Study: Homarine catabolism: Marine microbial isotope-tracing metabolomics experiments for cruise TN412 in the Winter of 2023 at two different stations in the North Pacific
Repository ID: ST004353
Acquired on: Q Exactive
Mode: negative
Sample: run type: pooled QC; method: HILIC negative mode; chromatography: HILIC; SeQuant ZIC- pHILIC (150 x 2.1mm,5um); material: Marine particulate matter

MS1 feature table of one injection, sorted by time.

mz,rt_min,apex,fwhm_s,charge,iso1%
207.088,18.12,6.7e4,52,-,-
255.100,18.12,5.7e4,16,-,-
144.019,18.12,5.3e4,19,-,-
244.084,18.12,5.1e4,13,-,-
109.003,18.12,5.0e4,21,-,-
239.105,18.12,4.8e4,34,-,-
108.032,18.12,4.8e4,14,-,-
157.051,18.13,4.7e5,39,-,-
135.944,18.13,3.5e5,70,-,-
89.013,18.13,2.4e5,35,-,-
111.019,18.13,2.4e5,34,-,-
172.062,18.13,2.0e5,33,-,-
166.061,18.13,1.9e5,24,-,-
113.034,18.13,1.7e5,39,-,-
150.030,18.13,1.7e5,10,-,-
91.021,18.13,1.7e5,68,-,-
110.043,18.13,1.6e5,20,-,-
188.057,18.13,1.3e5,21,-,-
108.039,18.13,1.3e5,15,-,-
191.093,18.13,1.2e5,19,-,-
151.050,18.13,1.2e5,10,-,-
174.078,18.13,9.4e4,33,-,-
205.073,18.13,9.2e4,23,-,-
226.073,18.13,8.3e4,27,-,-
154.061,18.13,7.9e4,20,-,-
115.050,18.13,7.5e4,28,-,-
229.084,18.13,5.9e4,7,-,-
188.082,18.13,4.9e4,11,-,-
153.030,18.15,6.0e4,17,-,-
265.910,18.16,7.2e4,20,-,-
242.105,18.18,6.1e4,31,-,-
131.060,18.18,5.4e4,10,-,-
200.094,18.21,1.0e5,20,-,-
257.921,18.21,5.8e4,30,-,-
99.055,18.23,4.8e4,68,-,-
61.004,18.24,5.8e4,7,-,-
192.972,18.24,5.5e4,63,-,-
151.070,18.24,4.9e4,21,-,-
189.041,18.24,4.8e4,10,-,-
98.024,18.26,3.1e5,44,-,-
96.056,18.26,2.2e5,23,-,-
161.082,18.26,1.4e5,34,-,-
127.050,18.26,1.2e5,18,-,-
76.003,18.26,1.2e5,18,-,-
84.027,18.26,1.1e5,8,-,-
63.999,18.26,8.7e4,58,-,-
121.028,18.26,8.3e4,9,-,-
180.041,18.26,5.6e4,14,-,-
164.065,18.26,5.5e4,48,-,-
96.032,18.26,5.4e4,28,-,-
184.937,18.27,8.0e4,35,-,-
256.911,18.27,6.2e4,21,-,-
237.089,18.27,5.8e4,32,-,-
159.030,18.29,7.8e4,7,-,-
172.051,18.29,6.7e4,24,-,-
220.084,18.29,5.0e4,31,-,-
76.987,18.30,4.2e5,17,-,-
61.017,18.30,2.3e5,7,-,-
61.004,18.30,7.1e4,7,-,-
123.038,18.30,6.1e4,14,-,-
98.035,18.32,1.6e5,26,-,-
94.040,18.32,1.1e5,20,-,-
61.027,18.32,7.2e4,27,-,-
137.940,18.35,1.3e5,58,-,-
189.078,18.37,3.2e5,40,-,-
120.019,18.37,1.8e5,20,-,-
117.020,18.37,1.7e5,20,-,-
135.067,18.37,1.4e5,15,-,-
142.040,18.37,1.3e5,19,-,-
169.051,18.37,8.3e4,26,-,-
155.035,18.37,7.5e4,32,-,-
164.057,18.37,7.5e4,22,-,-
190.062,18.37,6.9e4,35,-,-
146.046,18.37,6.9e4,34,-,-
219.088,18.37,6.6e4,75,-,-
119.048,18.37,6.2e4,57,-,-
103.029,18.37,5.8e4,28,-,-
172.070,18.37,5.6e4,35,-,-
122.024,18.37,5.3e4,18,-,-
185.046,18.38,6.2e4,29,-,-
61.017,18.43,2.5e5,7,-,-
61.017,18.46,4.0e5,4,-,-
141.066,18.47,6.2e4,47,-,-
98.966,18.47,5.9e4,134,-,-
116.034,18.47,5.8e4,67,-,-
128.034,18.47,5.6e4,81,-,-
112.998,18.47,5.1e4,32,-,-
149.054,18.49,7.1e4,8,-,-
73.016,18.51,1.7e5,6,-,-
83.032,18.51,4.8e4,25,-,-
110.035,18.52,4.3e5,6,-,-
86.024,18.52,3.9e5,87,-,-
125.035,18.52,3.2e5,103,-,-
138.030,18.52,1.7e5,22,-,-
133.059,18.52,1.5e5,11,-,-
61.036,18.52,8.9e4,19,-,-
126.030,18.52,8.7e4,10,-,-
72.992,18.52,8.2e4,34,-,-
265.910,18.52,7.8e4,25,-,-
85.003,18.52,6.7e4,21,-,-
174.940,18.52,6.4e4,25,-,-
201.089,18.52,5.7e4,5,-,-
64.018,18.52,5.6e4,5,-,-
192.077,18.52,5.5e4,11,-,-
153.030,18.52,5.4e4,6,-,-
151.070,18.52,5.2e4,11,-,-
181.072,18.52,5.1e4,6,-,-
133.051,18.54,5.3e5,54,-,-
107.024,18.54,5.3e5,34,-,-
97.040,18.54,3.5e5,47,-,-
149.046,18.54,3.1e5,33,-,-
177.078,18.54,2.3e5,35,-,-
135.055,18.54,2.2e5,15,-,-
114.019,18.54,1.6e5,34,-,-
137.046,18.54,1.3e5,7,-,-
110.024,18.54,1.2e5,47,-,-
204.088,18.54,1.0e5,5,-,-
135.019,18.54,9.1e4,11,-,-
196.062,18.54,7.9e4,46,-,-
115.014,18.54,7.5e4,9,-,-
255.100,18.54,6.1e4,21,-,-
155.045,18.54,5.7e4,31,-,-
218.104,18.54,5.1e4,10,-,-
61.005,18.54,5.0e4,7,-,-
109.941,18.55,6.5e4,37,-,-
137.071,18.55,5.8e4,18,-,-
215.093,18.55,4.7e4,8,-,-
132.983,18.57,3.7e5,33,-,-
92.013,18.57,6.1e4,7,-,-
222.915,18.60,6.6e4,19,-,-
102.055,18.60,5.3e4,7,-,-
256.911,18.63,5.4e4,10,-,-
150.958,18.63,5.0e4,7,-,-
138.066,18.65,3.2e5,38,-,-
272.924,18.65,7.3e4,24,-,-
253.902,18.65,5.3e4,6,-,-
211.912,18.66,5.5e4,13,-,-
61.017,18.68,4.3e5,9,-,-
116.034,18.68,5.5e4,17,-,-
280.906,18.71,6.8e4,28,-,-
145.097,18.71,6.0e4,27,-,-
61.027,18.74,6.0e4,25,-,-
140.046,18.75,2.1e5,96,-,-
84.019,18.75,2.0e5,39,-,-
108.044,18.75,8.0e4,22,-,-
112.050,18.75,7.9e4,4,-,-
119.035,18.75,7.1e4,20,-,-
167.057,18.75,6.7e4,8,-,-
190.062,18.75,5.8e4,28,-,-
133.984,18.77,1.1e5,209,-,-
123.067,18.77,5.4e4,24,-,-
123.038,18.77,5.0e4,35,-,-
121.028,18.79,9.6e4,19,-,-
116.927,18.80,5.6e5,33,-,-
198.956,18.80,9.2e4,18,-,-
88.003,18.80,4.9e4,13,-,-
91.021,18.85,1.7e5,23,-,-
238.949,18.86,9.0e4,18,-,-
108.032,18.86,5.2e4,7,-,-
203.928,18.91,6.2e4,16,-,-
78.918,18.91,4.8e4,83,-,-
108.056,18.92,2.0e5,38,-,-
162.078,18.92,1.3e5,9,-,-
112.039,18.92,1.1e5,39,-,-
85.003,18.92,8.1e4,16,-,-
207.088,18.92,7.0e4,21,-,-
164.065,18.92,6.7e4,18,-,-
211.073,18.92,6.7e4,17,-,-
135.038,18.92,6.6e4,20,-,-
149.082,18.92,6.1e4,17,-,-
66.017,18.92,5.6e4,21,-,-
155.045,18.92,5.6e4,27,-,-
170.046,18.92,5.6e4,10,-,-
201.089,18.92,5.4e4,17,-,-
217.073,18.92,5.1e4,74,-,-
99.055,18.92,5.0e4,20,-,-
93.019,18.92,4.9e4,7,-,-
176.057,18.94,7.6e4,11,-,-
220.084,18.94,5.0e4,18,-,-
168.077,18.96,5.7e4,44,-,-
122.054,18.96,5.5e4,23,-,-
167.057,18.96,5.1e4,45,-,-
241.084,18.96,5.1e4,23,-,-
255.100,18.96,4.7e4,11,-,-
61.006,18.97,5.5e4,9,-,-
215.093,18.99,5.5e4,18,-,-
64.018,19.00,5.8e4,12,-,-
149.054,19.02,7.9e4,39,-,-
230.068,19.02,4.9e4,16,-,-
61.027,19.03,7.0e4,21,-,-
300.854,19.05,1.0e5,13,-,-
260.874,19.05,8.3e4,13,-,-
260.861,19.05,5.7e4,12,-,-
89.013,19.06,1.8e5,5,-,-
138.931,19.08,1.7e5,13,-,-
218.104,19.08,5.4e4,48,-,-
78.958,19.10,2.6e5,11,-,-
139.061,19.10,5.1e4,30,-,-
149.082,19.11,4.8e4,9,-,-
61.017,19.13,3.6e5,4,-,-
211.912,19.13,5.6e4,25,-,-
192.088,19.13,4.7e4,17,-,-
121.051,19.16,5.1e5,9,-,-
61.017,19.16,4.1e5,10,-,-
76.990,19.25,3.3e5,129,-,-
121.028,19.28,8.9e4,11,-,-
240.089,19.28,5.0e4,8,-,-
61.027,19.30,5.7e4,19,-,-
144.019,19.30,4.7e4,8,-,-
61.002,19.34,1.1e5,9,-,-
220.083,19.36,4.8e4,20,-,-
173.046,19.38,2.0e5,49,-,-
154.061,19.38,9.4e4,49,-,-
103.029,19.38,5.2e4,12,-,-
76.987,19.39,5.7e5,8,-,-
124.051,19.39,4.3e5,50,-,-
152.046,19.39,2.2e5,27,-,-
117.020,19.39,1.3e5,10,-,-
97.003,19.39,7.8e4,8,-,-
168.077,19.39,6.9e4,24,-,-
219.088,19.39,6.7e4,35,-,-
188.094,19.39,6.6e4,85,-,-
141.066,19.39,5.6e4,10,-,-
203.928,19.39,5.5e4,22,-,-
253.902,19.39,5.1e4,19,-,-
173.104,19.42,1.4e5,24,-,-
255.100,19.50,4.8e4,7,-,-
118.040,19.53,5.5e5,42,-,-
61.004,19.53,8.9e4,9,-,-
176.057,19.53,7.9e4,18,-,-
155.045,19.53,5.2e4,23,-,-
163.070,19.53,4.8e4,7,-,-
174.974,19.53,4.7e4,24,-,-
193.073,19.55,1.2e5,26,-,-
205.073,19.55,1.1e5,21,-,-
228.089,19.55,9.8e4,35,-,-
115.029,19.55,9.6e4,13,-,-
135.038,19.55,7.0e4,23,-,-
192.972,19.55,5.7e4,19,-,-
119.048,19.55,5.7e4,23,-,-
256.911,19.55,5.5e4,32,-,-
239.105,19.55,5.3e4,26,-,-
61.036,19.56,9.1e4,77,-,-
122.071,19.56,7.2e4,13,-,-
131.082,19.56,4.8e4,15,-,-
245.914,19.59,5.3e4,27,-,-
226.054,19.62,1.2e5,12,-,-
68.024,19.62,8.2e4,14,-,-
96.019,19.62,5.7e4,134,-,-
80.964,19.64,5.2e5,53,-,-
93.019,19.64,6.8e4,13,-,-
210.059,19.65,1.6e5,7,-,-
121.028,19.65,8.5e4,28,-,-
146.046,19.65,6.8e4,22,-,-
132.039,19.65,6.8e4,20,-,-
124.014,19.65,5.8e4,12,-,-
190.062,19.65,5.3e4,59,-,-
65.997,19.67,4.9e5,46,-,-
99.019,19.67,2.8e5,81,-,-
110.043,19.67,1.7e5,34,-,-
97.003,19.67,8.1e4,5,-,-
165.041,19.67,6.5e4,10,-,-
128.034,19.67,6.1e4,32,-,-
112.998,19.67,6.0e4,20,-,-
153.030,19.67,5.5e4,36,-,-
218.068,19.67,4.8e4,13,-,-
142.962,19.73,5.1e4,11,-,-
136.014,19.75,5.0e4,14,-,-
178.915,19.78,5.3e4,9,-,-
274.909,19.78,5.1e4,18,-,-
318.858,19.79,6.2e4,5,-,-
188.954,19.83,8.9e4,79,-,-
203.928,19.83,7.0e4,10,-,-
135.030,19.84,1.1e5,41,-,-
164.065,19.84,4.9e4,33,-,-
96.032,19.84,4.9e4,22,-,-
125.071,19.86,5.6e4,78,-,-
322.919,19.86,5.1e4,20,-,-
61.017,19.89,2.6e5,6,-,-
61.017,19.90,4.7e5,6,-,-
89.013,19.90,2.6e5,21,-,-
61.027,19.90,7.0e4,23,-,-
211.912,19.90,6.1e4,13,-,-
132.983,19.92,4.6e5,155,-,-
76.987,19.95,4.9e5,11,-,-
215.009,19.95,6.5e4,37,-,-
94.003,19.97,1.3e5,11,-,-
61.027,19.97,7.4e4,18,-,-
245.914,19.97,5.8e4,9,-,-
192.972,19.97,5.3e4,43,-,-
138.019,19.97,5.2e4,82,-,-
98.035,19.98,1.5e5,11,-,-
118.004,19.98,6.2e4,20,-,-
66.017,19.98,5.8e4,52,-,-
182.056,19.98,5.6e4,36,-,-
137.071,19.98,5.5e4,14,-,-
103.029,19.98,5.3e4,21,-,-
130.040,20.00,5.2e5,24,-,-
107.024,20.00,5.2e5,40,-,-
108.019,20.00,4.8e5,25,-,-
146.035,20.00,2.2e5,38,-,-
84.019,20.00,1.4e5,18,-,-
178.061,20.00,1.3e5,36,-,-
92.049,20.00,1.3e5,42,-,-
147.030,20.00,1.2e5,10,-,-
176.046,20.00,1.0e5,27,-,-
199.062,20.00,8.8e4,7,-,-
200.057,20.00,8.8e4,11,-,-
61.003,20.00,8.0e4,27,-,-
178.073,20.00,7.1e4,29,-,-
109.003,20.00,5.7e4,23,-,-
192.077,20.00,5.5e4,11,-,-
71.013,20.00,5.4e4,4,-,-
229.084,20.00,5.3e4,44,-,-
80.011,20.01,5.3e4,38,-,-
93.019,20.01,4.8e4,18,-,-
286.888,20.04,5.2e4,9,-,-
100.998,20.04,5.2e4,7,-,-
119.048,20.04,5.1e4,18,-,-
144.019,20.04,5.0e4,9,-,-
191.975,20.04,4.9e4,55,-,-
61.004,20.07,6.2e4,16,-,-
142.962,20.09,4.8e4,22,-,-
95.979,20.09,4.7e4,68,-,-
107.037,20.17,6.8e4,17,-,-
61.017,20.18,5.0e5,6,-,-
91.021,20.20,1.6e5,103,-,-
71.013,20.23,5.3e4,16,-,-
121.028,20.26,1.1e5,36,-,-
149.962,20.26,6.1e4,43,-,-
117.020,20.26,5.9e4,7,-,-
61.017,20.31,2.3e5,7,-,-
117.019,20.31,7.5e4,4,-,-
174.974,20.34,4.9e4,87,-,-
245.914,20.39,5.8e4,40,-,-
253.903,20.43,6.7e4,34,-,-
140.045,20.45,1.7e5,15,-,-
100.039,20.45,1.2e5,35,-,-
168.077,20.47,5.7e4,16,-,-
149.082,20.47,5.7e4,26,-,-
125.071,20.47,5.3e4,11,-,-
146.046,20.47,4.7e4,9,-,-
229.084,20.48,5.1e4,27,-,-
131.035,20.51,5.5e5,21,-,-
190.062,20.51,6.5e4,37,-,-
170.046,20.51,5.1e4,20,-,-
242.105,20.51,4.9e4,9,-,-
61.017,20.53,4.2e5,8,-,-
94.979,20.54,5.1e5,11,-,-
199.073,20.54,6.2e4,34,-,-
76.987,20.56,4.3e5,7,-,-
256.911,20.57,4.9e4,27,-,-
214.933,20.59,7.0e4,65,-,-
61.005,20.59,5.3e4,9,-,-
207.088,20.59,5.3e4,11,-,-
123.030,20.61,7.5e4,7,-,-
230.105,20.61,7.1e4,27,-,-
246.930,20.61,6.9e4,41,-,-
131.043,20.61,6.0e4,28,-,-
218.068,20.61,5.8e4,11,-,-
226.073,20.61,5.8e4,9,-,-
178.073,20.61,5.6e4,20,-,-
86.024,20.62,4.1e5,126,-,-
112.050,20.62,6.1e4,26,-,-
61.017,20.67,2.3e5,6,-,-
94.979,20.70,5.1e5,8,-,-
192.972,20.70,5.2e4,72,-,-
61.027,20.72,7.2e4,31,-,-
78.918,20.72,6.6e4,12,-,-
241.084,20.75,5.1e4,24,-,-
232.924,20.75,4.9e4,11,-,-
95.024,20.77,5.3e5,17,-,-
107.024,20.77,5.1e5,21,-,-
96.008,20.77,1.7e5,35,-,-
188.057,20.77,1.5e5,13,-,-
156.040,20.77,5.5e4,8,-,-
243.100,20.78,5.6e4,20,-,-
121.059,20.78,5.5e4,45,-,-
148.062,20.78,5.4e4,33,-,-
172.976,20.81,1.7e5,184,-,-
188.093,20.81,6.2e4,12,-,-
206.068,20.81,5.2e4,13,-,-
61.001,20.88,4.2e5,205,-,-
220.084,20.88,5.1e4,37,-,-
91.021,20.89,1.4e5,9,-,-
117.045,20.94,7.8e4,22,-,-
76.987,20.97,4.2e5,9,-,-
256.947,20.97,9.0e4,79,-,-
146.046,20.97,6.0e4,11,-,-
217.073,20.97,5.9e4,43,-,-
192.077,20.97,5.4e4,8,-,-
141.066,20.97,5.3e4,29,-,-
93.028,20.98,5.6e4,35,-,-
253.903,21.03,4.9e4,19,-,-
94.979,21.06,5.6e5,26,-,-
96.008,21.06,1.2e5,6,-,-
61.027,21.06,6.7e4,24,-,-
61.036,21.09,6.6e4,36,-,-
61.005,21.09,6.4e4,9,-,-
129.030,21.11,8.2e4,31,-,-
